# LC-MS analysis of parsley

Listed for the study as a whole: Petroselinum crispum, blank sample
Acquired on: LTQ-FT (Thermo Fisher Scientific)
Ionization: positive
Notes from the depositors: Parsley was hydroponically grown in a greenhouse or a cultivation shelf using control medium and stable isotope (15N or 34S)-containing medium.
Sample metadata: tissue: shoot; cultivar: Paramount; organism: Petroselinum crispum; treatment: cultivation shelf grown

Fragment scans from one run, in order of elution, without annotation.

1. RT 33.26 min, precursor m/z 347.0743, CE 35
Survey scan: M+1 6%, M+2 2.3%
166.011:4 | 184.154:17 | 185.116:19 | 209.199:5 | 212.866:5 | 257.122:15 | 258.297:6 | 283.097:4 | 285.346:7 | 301.117:8 | 302.992:20 | 310.338:7 | 311.196:16 | 317.016:12 | 328.237:54 | 329.140:100

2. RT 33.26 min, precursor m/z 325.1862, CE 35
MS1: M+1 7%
268.149:100 | 269.253:35

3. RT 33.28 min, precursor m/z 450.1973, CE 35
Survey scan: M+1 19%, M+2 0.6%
145.053:100 | 150.121:5 | 162.855:50 | 175.127:20 | 180.932:8 | 187.129:8 | 199.154:4 | 204.978:17 | 217.022:99 | 228.997:9 | 235.069:95 | 247.092:22 | 252.765:43 | 258.306:9 | 259.039:24 | 265.068:37 | 270.854:21 | 288.238:7 | 294.952:49 | 300.217:6 | 301.007:63 | 318.180:7 | 329.148:4 | 432.765:34

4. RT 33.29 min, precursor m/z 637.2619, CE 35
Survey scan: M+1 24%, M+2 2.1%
188.089:43 | 205.111:100 | 619.452:7

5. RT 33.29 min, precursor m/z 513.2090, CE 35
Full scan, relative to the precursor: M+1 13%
188.091:12 | 205.084:80 | 211.001:14 | 215.180:11 | 251.203:21 | 332.137:16 | 339.107:14 | 344.268:20 | 349.378:16 | 424.756:11 | 453.339:12 | 456.467:10 | 460.307:14 | 464.297:47 | 469.410:12 | 486.351:11 | 495.217:100

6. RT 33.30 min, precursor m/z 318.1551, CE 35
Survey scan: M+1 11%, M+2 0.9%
138.073:5 | 156.072:100 | 179.976:7 | 187.085:12 | 204.962:49 | 229.034:18 | 247.074:41 | 265.037:76 | 282.914:5 | 301.084:52

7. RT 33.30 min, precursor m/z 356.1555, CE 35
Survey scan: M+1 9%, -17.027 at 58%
231.112:33 | 249.086:11 | 302.915:45 | 314.677:6 | 320.813:100 | 327.286:21 | 338.156:33 | 338.868:84

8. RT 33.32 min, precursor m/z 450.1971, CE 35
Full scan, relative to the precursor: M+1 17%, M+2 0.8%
145.030:82 | 162.984:27 | 174.983:7 | 180.910:9 | 186.960:11 | 204.921:19 | 217.078:70 | 229.098:8 | 234.972:100 | 247.115:5 | 252.291:7 | 252.909:31 | 259.032:17 | 265.122:22 | 270.859:18 | 294.934:26 | 300.923:61 | 317.839:8 | 404.439:5 | 432.210:8 | 432.964:26

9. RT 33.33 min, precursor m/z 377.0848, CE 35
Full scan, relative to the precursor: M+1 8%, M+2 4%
333.180:100 | 358.144:8 | 359.234:8

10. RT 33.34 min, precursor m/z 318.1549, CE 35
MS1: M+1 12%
156.075:100 | 187.025:7 | 204.897:45 | 229.063:23 | 247.029:38 | 264.982:72 | 300.352:26 | 301.041:56

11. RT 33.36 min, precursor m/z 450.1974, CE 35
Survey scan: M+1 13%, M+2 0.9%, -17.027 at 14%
145.046:99 | 162.915:16 | 167.047:30 | 175.073:12 | 180.913:11 | 187.065:8 | 204.958:18 | 207.183:5 | 217.040:93 | 224.738:6 | 229.008:15 | 235.044:100 | 247.145:15 | 252.794:33 | 258.043:8 | 265.065:22 | 267.216:4 | 277.198:5 | 288.132:16 | 295.005:18 | 300.987:49 | 311.066:5 | 318.154:8 | 342.865:6 | 365.289:6 | 385.827:5 | 388.227:8 | 397.436:5 | 398.847:5 | 420.363:4 | 431.289:7 | 432.371:55 | 433.206:10

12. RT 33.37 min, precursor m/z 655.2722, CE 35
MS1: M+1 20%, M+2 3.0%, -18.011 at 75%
188.064:37 | 205.010:100 | 379.069:4 | 397.103:21 | 414.989:20 | 637.241:9

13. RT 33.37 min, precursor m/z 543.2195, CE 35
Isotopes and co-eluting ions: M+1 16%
188.048:47 | 204.975:100

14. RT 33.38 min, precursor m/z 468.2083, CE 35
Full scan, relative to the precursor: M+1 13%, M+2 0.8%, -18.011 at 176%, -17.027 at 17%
160.155:11 | 168.862:6 | 174.077:16 | 206.004:98 | 220.215:15 | 264.264:12 | 280.055:6 | 287.301:7 | 304.242:10 | 306.183:85 | 313.116:15 | 321.058:20 | 339.419:8 | 347.227:8 | 368.192:100 | 381.269:14 | 415.096:17 | 422.013:8 | 425.677:9 | 432.287:9 | 432.956:10 | 450.171:96

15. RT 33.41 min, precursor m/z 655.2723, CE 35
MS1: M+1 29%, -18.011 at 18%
188.012:33 | 204.984:100 | 397.049:24 | 415.025:16

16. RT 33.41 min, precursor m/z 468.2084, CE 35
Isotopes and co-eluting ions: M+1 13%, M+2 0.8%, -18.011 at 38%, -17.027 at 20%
150.965:9 | 178.106:6 | 206.013:79 | 229.237:6 | 246.128:7 | 288.218:11 | 306.198:19 | 314.341:6 | 324.194:5 | 333.174:11 | 347.237:11 | 368.236:100 | 379.122:8 | 423.058:9 | 425.295:10 | 432.306:21 | 438.453:6 | 449.154:7 | 450.288:60 | 451.387:6

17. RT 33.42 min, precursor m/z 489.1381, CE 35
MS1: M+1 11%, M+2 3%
149.004:5 | 445.227:100 | 470.281:5 | 471.337:5

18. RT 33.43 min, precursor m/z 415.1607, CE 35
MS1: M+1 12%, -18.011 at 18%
132.842:7 | 149.110:13 | 167.033:56 | 176.959:6 | 179.196:7 | 186.881:5 | 229.175:11 | 241.269:4 | 247.123:5 | 257.212:4 | 275.131:9 | 276.884:11 | 298.346:6 | 311.172:5 | 333.233:4 | 334.178:5 | 367.265:5 | 369.255:10 | 371.416:7 | 379.121:33 | 384.322:7 | 385.287:10 | 387.139:23 | 397.292:100 | 398.298:9 | 405.656:5 | 407.297:6

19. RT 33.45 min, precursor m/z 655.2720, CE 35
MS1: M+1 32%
188.071:39 | 205.032:100 | 277.045:4 | 379.073:6 | 397.132:23 | 414.992:16

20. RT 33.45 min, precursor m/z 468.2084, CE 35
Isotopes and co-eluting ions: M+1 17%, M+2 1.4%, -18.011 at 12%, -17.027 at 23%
144.048:5 | 160.070:13 | 187.921:4 | 202.066:6 | 206.069:100 | 280.261:5 | 287.984:5 | 306.170:13 | 331.088:6 | 339.228:6 | 361.324:5 | 363.878:5 | 368.196:56 | 382.408:6 | 411.412:10 | 414.197:5 | 414.908:13 | 422.278:11 | 423.449:26 | 432.833:5 | 440.840:20 | 450.286:64 | 453.093:7 | 454.095:5 | 458.477:5 | 459.244:6

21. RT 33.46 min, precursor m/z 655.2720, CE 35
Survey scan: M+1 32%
188.081:36 | 189.100:7 | 205.099:100 | 206.031:18 | 397.104:15 | 398.146:5 | 415.081:17 | 416.117:5 | 433.143:5

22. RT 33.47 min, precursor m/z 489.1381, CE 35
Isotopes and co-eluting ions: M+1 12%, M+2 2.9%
445.266:100 | 471.246:4

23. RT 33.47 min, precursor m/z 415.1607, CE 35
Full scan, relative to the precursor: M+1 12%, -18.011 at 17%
132.957:7 | 139.110:9 | 149.039:8 | 167.065:54 | 230.979:5 | 257.137:8 | 258.223:6 | 275.053:18 | 277.112:14 | 325.380:5 | 351.261:9 | 353.186:8 | 361.164:9 | 369.311:14 | 370.234:7 | 379.231:41 | 387.181:18 | 392.077:5 | 396.400:17 | 397.264:100 | 406.376:11

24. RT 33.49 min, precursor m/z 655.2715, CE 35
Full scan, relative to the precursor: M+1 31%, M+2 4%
188.081:40 | 205.063:100 | 276.948:4 | 379.125:4 | 397.075:20 | 415.032:17

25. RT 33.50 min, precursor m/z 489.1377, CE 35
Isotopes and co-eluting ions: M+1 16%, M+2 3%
445.245:100 | 471.298:6

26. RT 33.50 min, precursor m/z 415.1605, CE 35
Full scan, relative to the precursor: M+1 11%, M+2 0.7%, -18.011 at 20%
138.964:8 | 149.030:15 | 167.050:38 | 177.134:6 | 203.186:5 | 211.242:4 | 221.178:11 | 230.988:6 | 252.801:4 | 257.097:10 | 258.285:4 | 275.137:4 | 277.037:6 | 289.222:10 | 293.281:7 | 329.160:4 | 349.432:4 | 351.297:9 | 353.260:8 | 369.334:9 | 370.216:7 | 379.186:32 | 385.156:7 | 387.305:17 | 397.319:100

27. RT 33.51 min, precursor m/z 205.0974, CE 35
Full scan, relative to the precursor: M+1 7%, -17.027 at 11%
188.008:100

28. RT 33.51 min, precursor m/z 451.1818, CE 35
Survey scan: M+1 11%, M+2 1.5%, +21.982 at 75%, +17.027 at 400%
145.017:14 | 205.004:14 | 239.151:23 | 244.049:12 | 247.130:38 | 269.005:12 | 287.985:16 | 295.008:11 | 317.284:14 | 318.947:32 | 364.895:18 | 370.259:12 | 391.216:20 | 398.428:11 | 403.132:16 | 407.192:12 | 422.779:18 | 432.973:100 | 439.151:20

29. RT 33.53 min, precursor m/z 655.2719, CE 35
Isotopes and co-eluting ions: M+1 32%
188.076:39 | 204.981:100 | 378.952:4 | 397.055:23 | 414.971:21

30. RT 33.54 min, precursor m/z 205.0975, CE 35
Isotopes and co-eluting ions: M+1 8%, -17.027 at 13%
188.016:100

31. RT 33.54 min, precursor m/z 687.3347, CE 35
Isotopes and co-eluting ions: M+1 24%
205.057:94 | 213.132:7 | 237.193:6 | 258.800:27 | 277.173:5 | 285.167:18 | 295.092:100 | 296.151:15 | 302.688:38 | 312.848:33 | 332.951:23 | 338.878:13 | 350.009:12 | 378.978:10 | 411.152:7 | 424.361:6 | 461.170:13 | 465.096:30 | 481.160:8 | 482.943:97 | 499.343:6 | 509.089:7 | 511.107:6 | 555.215:6 | 558.203:6 | 583.577:10 | 589.528:6 | 595.519:5 | 622.333:5 | 626.446:7 | 639.583:12 | 642.328:18 | 643.861:15 | 667.033:8 | 668.330:11 | 669.305:36

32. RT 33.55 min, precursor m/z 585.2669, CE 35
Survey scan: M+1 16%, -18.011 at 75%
188.103:63 | 205.109:100 | 407.271:5 | 408.233:7 | 480.231:5 | 566.543:18 | 567.269:10

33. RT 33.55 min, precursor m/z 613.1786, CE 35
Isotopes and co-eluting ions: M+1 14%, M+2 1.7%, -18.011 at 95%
205.083:5 | 393.210:5 | 405.071:6 | 475.139:11 | 559.297:10 | 577.260:53 | 594.660:12 | 595.323:100

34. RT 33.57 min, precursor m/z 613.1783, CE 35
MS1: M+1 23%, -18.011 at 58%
475.147:8 | 559.207:7 | 577.266:51 | 595.160:100

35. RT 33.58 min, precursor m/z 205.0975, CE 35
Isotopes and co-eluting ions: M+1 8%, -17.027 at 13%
188.013:100

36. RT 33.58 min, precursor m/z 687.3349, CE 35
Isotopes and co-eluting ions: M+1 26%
205.064:92 | 258.896:12 | 267.075:5 | 277.128:6 | 285.130:13 | 295.119:100 | 297.132:5 | 302.776:36 | 312.929:4 | 349.110:7 | 350.651:12 | 363.065:4 | 464.357:4 | 465.056:10 | 482.801:32 | 496.085:5 | 505.153:8 | 555.024:5 | 620.505:6 | 642.498:7 | 651.468:5 | 659.045:6 | 668.596:4 | 669.503:6

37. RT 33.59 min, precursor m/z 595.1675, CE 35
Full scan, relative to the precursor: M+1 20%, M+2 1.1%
271.121:100 | 457.244:36 | 475.185:10 | 481.206:7 | 499.330:6 | 511.198:13 | 523.318:8 | 529.236:12 | 541.146:8 | 559.267:22 | 577.190:75

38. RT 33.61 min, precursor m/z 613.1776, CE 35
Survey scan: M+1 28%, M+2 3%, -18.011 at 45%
475.221:8 | 559.206:9 | 577.204:57 | 595.175:100

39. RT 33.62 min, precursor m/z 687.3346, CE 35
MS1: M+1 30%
205.051:78 | 223.123:5 | 231.161:7 | 249.224:4 | 258.956:18 | 285.062:21 | 295.004:100 | 302.801:34 | 312.740:23 | 320.919:9 | 333.234:10 | 350.867:31 | 363.092:4 | 425.232:5 | 465.134:15 | 482.828:31 | 517.095:5 | 598.711:7 | 637.436:6 | 649.869:5 | 653.059:5 | 668.310:15 | 669.228:33 | 670.907:11

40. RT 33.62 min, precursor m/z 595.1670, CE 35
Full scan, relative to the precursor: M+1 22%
271.067:75 | 457.224:45 | 475.288:14 | 481.283:7 | 499.268:7 | 511.256:12 | 523.186:7 | 529.269:15 | 541.183:11 | 559.175:26 | 577.188:100
